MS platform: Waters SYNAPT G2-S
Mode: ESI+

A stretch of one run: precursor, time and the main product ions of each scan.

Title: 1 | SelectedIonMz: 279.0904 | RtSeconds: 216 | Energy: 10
m/z, Relative (%)
126.1401, 23
150.9111, 35
173.0493, 37
177.9886, 31
201.0443, 100
END

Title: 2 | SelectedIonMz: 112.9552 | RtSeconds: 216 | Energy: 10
m/z, Relative (%)
61.7019, 78
64.5730, 100
69.6003, 78
78.2098, 83
85.1004, 89
87.0492, 83
END

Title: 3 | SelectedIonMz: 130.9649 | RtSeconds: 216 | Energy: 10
m/z, Relative (%)
52.7753, 78
66.7567, 83
82.7583, 83
89.4305, 83
108.7605, 100
END

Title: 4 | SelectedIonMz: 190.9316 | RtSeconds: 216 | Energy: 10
m/z, Relative (%)
125.7216, 26
132.3887, 26
135.0442, 100
END

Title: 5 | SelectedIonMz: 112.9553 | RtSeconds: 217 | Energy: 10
m/z, Relative (%)
108.4963, 100
END

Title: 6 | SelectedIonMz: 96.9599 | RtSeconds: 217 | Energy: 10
m/z, Relative (%)
66.8280, 88
77.4389, 94
93.0076, 100
END

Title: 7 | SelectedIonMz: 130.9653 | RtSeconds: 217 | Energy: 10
m/z, Relative (%)
66.9310, 100
71.9760, 100
76.0810, 100
78.9699, 100
END

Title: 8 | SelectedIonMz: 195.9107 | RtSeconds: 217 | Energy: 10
m/z, Relative (%)
56.7594, 35
64.6529, 35
69.9882, 33
91.3058, 35
131.1473, 35
157.6126, 44
170.1219, 35
171.6521, 33
178.5359, 100
END

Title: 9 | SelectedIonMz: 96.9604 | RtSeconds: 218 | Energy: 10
m/z, Relative (%)
50.3757, 84
64.7250, 79
70.7567, 100
END

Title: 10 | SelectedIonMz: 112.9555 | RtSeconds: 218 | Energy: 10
m/z, Relative (%)
63.5628, 93
91.4904, 100
END

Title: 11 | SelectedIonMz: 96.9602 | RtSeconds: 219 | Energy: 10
m/z, Relative (%)
61.7077, 88
69.9133, 82
77.0154, 88
80.8408, 82
81.6562, 100
93.8381, 88
END

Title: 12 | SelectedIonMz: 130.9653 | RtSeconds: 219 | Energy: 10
m/z, Relative (%)
52.7666, 100
END

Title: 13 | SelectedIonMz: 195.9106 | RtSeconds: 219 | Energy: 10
m/z, Relative (%)
95.9903, 84
96.9621, 100
138.9519, 74
144.9046, 79
152.1054, 84
179.2066, 74
END

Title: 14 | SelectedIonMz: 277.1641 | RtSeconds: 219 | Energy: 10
m/z, Relative (%)
91.0552, 11
114.1013, 17
119.0445, 21
147.0439, 56
147.0538, 17
148.0468, 8
162.8127, 9
167.9189, 13
201.0418, 13
201.0477, 71
202.0464, 31
217.1303, 18
217.1362, 25
218.1176, 17
219.8596, 15
260.1342, 8
266.7080, 13
277.1613, 100
END

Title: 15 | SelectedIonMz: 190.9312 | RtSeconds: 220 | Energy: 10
m/z, Relative (%)
73.7827, 31
77.6385, 33
93.2542, 33
111.7066, 36
114.6734, 31
132.9021, 100
END

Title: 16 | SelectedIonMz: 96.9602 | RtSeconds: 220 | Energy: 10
m/z, Relative (%)
82.8829, 100
92.7107, 93
END

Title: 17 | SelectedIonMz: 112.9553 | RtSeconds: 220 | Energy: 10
m/z, Relative (%)
59.7824, 70
63.0262, 75
72.8552, 75
96.9583, 100
97.3720, 70
END

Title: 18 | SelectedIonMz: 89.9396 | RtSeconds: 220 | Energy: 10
m/z, Relative (%)
54.6675, 65
55.0100, 61
56.3964, 61
72.2774, 61
84.6977, 100
END

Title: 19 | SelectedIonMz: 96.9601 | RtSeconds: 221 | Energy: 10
m/z, Relative (%)
50.2520, 92
58.8331, 94
70.9909, 100
END

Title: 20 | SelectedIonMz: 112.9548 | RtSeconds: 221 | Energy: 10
m/z, Relative (%)
50.9731, 100
59.0680, 100
78.3007, 100
107.2569, 100
END

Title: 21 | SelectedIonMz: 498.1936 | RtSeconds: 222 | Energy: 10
m/z, Relative (%)
55.0846, 33
56.9901, 33
142.0845, 100
145.0258, 80
145.0306, 43
177.0511, 94
177.0569, 35
217.8499, 29
267.8450, 29
314.9691, 29
319.0270, 56
384.9640, 42
401.2242, 29
421.4767, 29
453.0797, 44
457.1638, 67
482.3261, 31
498.1924, 58
END

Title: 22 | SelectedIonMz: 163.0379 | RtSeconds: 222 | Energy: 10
m/z, Relative (%)
78.0205, 43
89.0379, 100
136.9932, 43
146.9083, 43
163.0359, 79
END

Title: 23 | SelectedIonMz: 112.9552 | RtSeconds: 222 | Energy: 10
m/z, Relative (%)
72.9357, 100
88.1001, 27
END

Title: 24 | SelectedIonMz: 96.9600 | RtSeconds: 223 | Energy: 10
m/z, Relative (%)
64.4457, 93
65.4323, 100
67.7926, 93
72.1214, 93
75.2399, 93
76.3123, 99
78.8314, 93
88.4100, 93
END

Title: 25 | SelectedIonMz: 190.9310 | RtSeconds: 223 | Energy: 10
m/z, Relative (%)
65.9189, 94
69.6686, 88
80.4090, 100
94.0216, 94
END

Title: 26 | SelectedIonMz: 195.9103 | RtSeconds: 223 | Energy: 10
m/z, Relative (%)
71.9800, 28
96.9589, 40
112.0487, 25
140.9464, 33
181.1228, 100
END

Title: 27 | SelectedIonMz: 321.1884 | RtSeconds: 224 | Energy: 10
m/z, Relative (%)
113.8655, 25
168.0623, 54
173.9720, 23
176.0181, 52
217.7455, 64
218.8663, 25
234.9751, 25
247.1426, 67
253.0129, 25
290.1466, 39
303.9626, 34
305.7600, 23
321.1875, 100
END

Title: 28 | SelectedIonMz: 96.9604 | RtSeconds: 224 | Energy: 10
m/z, Relative (%)
74.4540, 100
END

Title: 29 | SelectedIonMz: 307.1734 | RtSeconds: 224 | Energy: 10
m/z, Relative (%)
216.8683, 65
247.1426, 73
250.8933, 92
267.7609, 92
268.9082, 100
307.1719, 62
END

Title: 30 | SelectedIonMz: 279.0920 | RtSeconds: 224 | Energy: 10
m/z, Relative (%)
74.9927, 25
95.0052, 46
149.0510, 32
164.9135, 29
181.1573, 29
201.0447, 36
202.0468, 32
215.8146, 41
243.1073, 45
263.0348, 100
273.9381, 25
279.0899, 93
END

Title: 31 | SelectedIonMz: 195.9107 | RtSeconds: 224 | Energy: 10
m/z, Relative (%)
72.9366, 43
96.9620, 100
138.9480, 37
139.9510, 66
END

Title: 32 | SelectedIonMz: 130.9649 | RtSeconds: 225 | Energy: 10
m/z, Relative (%)
58.0554, 44
113.9619, 100
121.0551, 50
END

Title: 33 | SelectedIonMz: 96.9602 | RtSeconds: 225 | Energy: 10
m/z, Relative (%)
50.2982, 79
54.1053, 74
75.1461, 74
81.8905, 95
83.8574, 100
END

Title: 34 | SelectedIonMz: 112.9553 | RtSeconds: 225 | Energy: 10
m/z, Relative (%)
66.3438, 98
71.8322, 78
74.5411, 100
77.3214, 89
91.1224, 78
97.2573, 84
END

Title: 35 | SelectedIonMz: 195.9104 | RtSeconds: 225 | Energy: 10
m/z, Relative (%)
61.9611, 68
77.0440, 64
79.9159, 81
82.8952, 73
96.9605, 95
150.0772, 68
171.0342, 100
175.1869, 86
END

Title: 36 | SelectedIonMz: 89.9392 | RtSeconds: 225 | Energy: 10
m/z, Relative (%)
72.7296, 94
74.7488, 100
79.9980, 82
END

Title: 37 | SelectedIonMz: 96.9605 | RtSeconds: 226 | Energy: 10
m/z, Relative (%)
50.9731, 100
72.1337, 79
74.6510, 79
76.2814, 74
77.1878, 84
81.3248, 74
END

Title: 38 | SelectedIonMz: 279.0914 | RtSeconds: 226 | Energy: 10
m/z, Relative (%)
66.9629, 15
86.1114, 15
131.0900, 19
142.1293, 15
153.9116, 19
171.0334, 36
174.9790, 26
195.9112, 15
201.0482, 15
202.0478, 100
211.2009, 15
230.2462, 15
233.8370, 18
279.0913, 75
END

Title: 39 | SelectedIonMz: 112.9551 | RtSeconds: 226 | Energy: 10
m/z, Relative (%)
52.0357, 47
63.9869, 47
64.3887, 47
68.5079, 100
94.6917, 47
95.2508, 53
END

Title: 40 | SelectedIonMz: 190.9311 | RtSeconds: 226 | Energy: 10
m/z, Relative (%)
66.6378, 89
72.0379, 89
111.0470, 84
119.4494, 100
186.3579, 78
END

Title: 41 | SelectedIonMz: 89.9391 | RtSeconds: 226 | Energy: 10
m/z, Relative (%)
65.1679, 100
67.1472, 88
69.9404, 93
71.4456, 88
END

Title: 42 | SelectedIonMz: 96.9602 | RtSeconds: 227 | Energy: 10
m/z, Relative (%)
51.0638, 100
73.0570, 96
END

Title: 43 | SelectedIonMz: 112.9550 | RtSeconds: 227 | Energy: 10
m/z, Relative (%)
61.4186, 100
65.1724, 94
67.9609, 94
69.8877, 88
75.2845, 82
93.4084, 94
END

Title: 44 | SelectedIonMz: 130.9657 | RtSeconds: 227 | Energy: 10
m/z, Relative (%)
54.4039, 100
56.4777, 88
109.0406, 94
124.1204, 94
124.1500, 88
126.6290, 88
128.7974, 94
END

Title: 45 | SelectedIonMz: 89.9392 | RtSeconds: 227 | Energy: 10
m/z, Relative (%)
56.3899, 100
56.4013, 100
59.4927, 94
64.5592, 94
72.2945, 94
80.8928, 88
END

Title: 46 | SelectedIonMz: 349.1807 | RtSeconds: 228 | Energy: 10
m/z, Relative (%)
64.0723, 5
126.1667, 6
135.1539, 5
260.1311, 8
266.8266, 5
277.9633, 28
278.7553, 4
287.9581, 14
307.8580, 7
326.3767, 4
333.8533, 4
349.1795, 100
END

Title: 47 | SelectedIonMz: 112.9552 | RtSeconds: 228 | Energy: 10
m/z, Relative (%)
87.5042, 93
97.3382, 100
104.3884, 93
END

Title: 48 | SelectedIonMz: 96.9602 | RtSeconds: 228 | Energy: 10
m/z, Relative (%)
69.9297, 100
END

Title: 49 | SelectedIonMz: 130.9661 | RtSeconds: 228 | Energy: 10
m/z, Relative (%)
67.0059, 42
84.0486, 45
88.9802, 100
89.9383, 48
99.0200, 45
END

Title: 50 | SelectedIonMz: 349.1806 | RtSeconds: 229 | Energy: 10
m/z, Relative (%)
157.1053, 5
205.8277, 5
208.0424, 6
213.9565, 5
228.8510, 6
266.8271, 7
266.8329, 10
307.8598, 5
334.8735, 11
344.1174, 5
349.1805, 100
END

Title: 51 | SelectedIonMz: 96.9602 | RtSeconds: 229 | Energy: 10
m/z, Relative (%)
53.6278, 93
55.3331, 100
60.8568, 88
69.6215, 94
78.5248, 94
END

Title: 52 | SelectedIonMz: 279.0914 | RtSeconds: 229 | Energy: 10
m/z, Relative (%)
121.1526, 11
122.0466, 13
152.8125, 12
173.9634, 11
201.0442, 100
224.1379, 15
279.0947, 62
END

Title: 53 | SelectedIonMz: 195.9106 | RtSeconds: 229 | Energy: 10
m/z, Relative (%)
124.9255, 93
129.0187, 100
141.8794, 93
166.1705, 93
175.9739, 93
END

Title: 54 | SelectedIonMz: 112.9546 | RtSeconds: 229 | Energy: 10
m/z, Relative (%)
50.8842, 78
52.0144, 89
57.3606, 83
66.2726, 78
89.3909, 100
93.2723, 78
END

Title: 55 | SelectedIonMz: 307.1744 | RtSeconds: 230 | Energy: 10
m/z, Relative (%)
98.0573, 61
115.0856, 100
117.0327, 52
130.0499, 63
145.0283, 57
155.0512, 100
157.1081, 35
175.0387, 72
177.0541, 96
188.2013, 41
224.2754, 41
248.1322, 76
250.8970, 43
258.0705, 48
260.8172, 37
268.9111, 43
289.7757, 43
307.1756, 50
END

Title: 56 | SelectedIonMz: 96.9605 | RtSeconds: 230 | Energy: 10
m/z, Relative (%)
53.3748, 100
54.8667, 100
71.8174, 100
END

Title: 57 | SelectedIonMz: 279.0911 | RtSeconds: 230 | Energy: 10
m/z, Relative (%)
54.8975, 11
57.0499, 11
77.0372, 27
112.9527, 23
141.0169, 11
163.1241, 11
184.0381, 14
185.7809, 20
193.9655, 29
195.9061, 18
201.0447, 100
202.0530, 25
279.0880, 87
279.0944, 21
END

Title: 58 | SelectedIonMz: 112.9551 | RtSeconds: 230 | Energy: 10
m/z, Relative (%)
77.3697, 100
END

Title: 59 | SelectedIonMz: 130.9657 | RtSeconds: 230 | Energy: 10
m/z, Relative (%)
50.7690, 85
116.3339, 100
END

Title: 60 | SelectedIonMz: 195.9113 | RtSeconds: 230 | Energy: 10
m/z, Relative (%)
57.5760, 83
64.8094, 78
79.1199, 78
110.9756, 100
136.9203, 78
157.4181, 83
END

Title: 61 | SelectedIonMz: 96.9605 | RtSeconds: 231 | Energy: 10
m/z, Relative (%)
68.0961, 58
85.2766, 83
88.3812, 100
89.5108, 62
END

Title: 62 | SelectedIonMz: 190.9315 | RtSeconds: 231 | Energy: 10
m/z, Relative (%)
51.1259, 79
66.6470, 100
78.6530, 84
87.5348, 74
124.5887, 74
141.9614, 74
156.6592, 79
167.4101, 89
END

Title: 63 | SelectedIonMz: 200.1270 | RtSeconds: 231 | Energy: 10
m/z, Relative (%)
114.9342, 60
116.9263, 29
171.0028, 23
200.1277, 100
END

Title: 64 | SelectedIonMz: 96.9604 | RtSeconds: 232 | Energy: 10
m/z, Relative (%)
71.4012, 93
78.4032, 100
80.5211, 100
END

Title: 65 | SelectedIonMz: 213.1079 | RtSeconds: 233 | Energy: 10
m/z, Relative (%)
127.8962, 18
143.9330, 19
184.1005, 44
200.1228, 42
201.1564, 24
213.1066, 100
END

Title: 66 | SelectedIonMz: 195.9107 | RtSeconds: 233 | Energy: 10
m/z, Relative (%)
96.9605, 50
102.0548, 60
114.9743, 100
117.9352, 38
130.0468, 29
138.9503, 40
END

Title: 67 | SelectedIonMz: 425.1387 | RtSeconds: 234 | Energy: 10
m/z, Relative (%)
64.9848, 19
114.9122, 8
415.0205, 6
425.1363, 100
END

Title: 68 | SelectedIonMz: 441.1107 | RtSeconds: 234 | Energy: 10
m/z, Relative (%)
50.0606, 41
91.0536, 68
118.8983, 53
118.9246, 41
129.8936, 41
195.8038, 97
218.7848, 44
237.1168, 44
245.0329, 100
312.1210, 41
334.9583, 47
348.8990, 44
350.8274, 44
355.3447, 44
424.9408, 59
END

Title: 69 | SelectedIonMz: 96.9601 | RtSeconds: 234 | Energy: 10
m/z, Relative (%)
56.4966, 100
65.7452, 88
69.0262, 84
73.8768, 91
87.8513, 91
END

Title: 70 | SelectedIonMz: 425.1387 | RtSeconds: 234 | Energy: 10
m/z, Relative (%)
267.0122, 13
278.7882, 12
375.8223, 15
378.1165, 8
425.1408, 100
END

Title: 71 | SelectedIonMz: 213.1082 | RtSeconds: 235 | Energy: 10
m/z, Relative (%)
90.0264, 100
112.1309, 37
157.0256, 60
175.0906, 49
207.9196, 37
213.1070, 84
END

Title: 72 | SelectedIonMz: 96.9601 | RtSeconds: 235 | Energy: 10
m/z, Relative (%)
67.6032, 100
END

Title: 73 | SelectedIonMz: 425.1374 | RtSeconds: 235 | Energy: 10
m/z, Relative (%)
92.0102, 12
262.1530, 12
296.3565, 30
316.3820, 13
334.9443, 12
336.9215, 15
390.1435, 12
404.9934, 12
418.1609, 46
425.1344, 100
END

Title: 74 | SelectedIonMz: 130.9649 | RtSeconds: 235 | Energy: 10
m/z, Relative (%)
55.4342, 94
75.4458, 100
95.9546, 94
105.1914, 93
121.3174, 94
END
